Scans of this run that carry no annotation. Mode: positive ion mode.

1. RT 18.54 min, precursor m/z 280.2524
large: 244.1877,245.2082,262.2211,263.2098. small: 123.1008,163.1018,164.1319,165.1104,178.1340,179.1323,184.1160,223.1518,243.2102,261.2444.

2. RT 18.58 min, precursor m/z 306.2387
large: 271.1910,288.1864,289.1860. small: 123.0871,152.0614,191.1324,196.1825,208.2552,219.2725,222.1636,224.2147,246.1395,250.1843,278.2314.

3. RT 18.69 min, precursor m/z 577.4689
large: 350.1689,517.3944,518.4201,519.3646,559.3850,560.3212. small: 265.2788,321.8033,349.1908,351.1469,438.4201,503.4089,520.3237,535.3967.

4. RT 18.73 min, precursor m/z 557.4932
large: 330.1000,418.1914,419.1221,497.3850,499.3516,539.5969,540.4456. small: 279.1785,329.1481,416.3435,444.3876,492.2146,522.3638,526.2965.

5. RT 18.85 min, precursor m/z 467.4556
large: 228.1674,240.1747,353.0918,449.3437. small: 239.0709,335.2978,353.9069,362.4062,393.4772,407.3254,409.2285,431.4616,450.3925,458.9651.

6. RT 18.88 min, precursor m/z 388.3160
large: 388.3203. small: 111.9219,117.8355,121.1000,129.9325,141.8308,143.0135,263.8549,273.7911,279.2984,300.2288,328.9557,362.1548.

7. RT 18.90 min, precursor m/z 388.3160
large: 235.2289,332.2348,370.2631,371.2387,374.3165. small: 229.2250,240.1975,267.3093,315.2422,317.2955,328.2460,331.2519,347.2010,358.3644.

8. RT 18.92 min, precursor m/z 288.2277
large: 106.0975,227.2208,270.2083,271.2420. small: 88.1198,123.1202,149.1405,150.0656,165.0632,190.2264,203.1729,218.2780,242.2402,253.2100.

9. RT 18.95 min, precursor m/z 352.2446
large: 292.1367,334.3330,335.3153. small: 165.1683,193.0999,194.0761,210.2249,240.2391,270.2583,293.2693,294.1833,306.2626,310.3725,316.3461.

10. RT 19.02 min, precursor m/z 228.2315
large: 102.0153,116.0483,130.1194. small: 69.0796,71.0712,72.0893,73.9562,100.0215,123.1093,144.1030,149.1498,158.1235,186.2076,191.2313.

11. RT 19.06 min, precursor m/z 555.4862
large: 261.1725,278.1868,497.3067. small: 177.1345,243.1307,307.1958,327.1955,423.3541,481.4563,495.3803,514.3958,537.3978,538.4779,546.9396.

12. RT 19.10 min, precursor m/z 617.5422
large: 477.4871,503.5136,504.4886,505.4957. small: 140.0531,141.0448,364.3210,461.4591,462.4910,463.5280,476.4969,478.4912,502.5500,601.6072.

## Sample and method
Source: Homo sapiens
MS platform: LTQ Orbitrap Velos
Sample: material: Calu-3 2B4 cells; time: 18 hours; treatment: MERS-CoV delta35 mutant infection; method: lipidomics, positive mode
Title: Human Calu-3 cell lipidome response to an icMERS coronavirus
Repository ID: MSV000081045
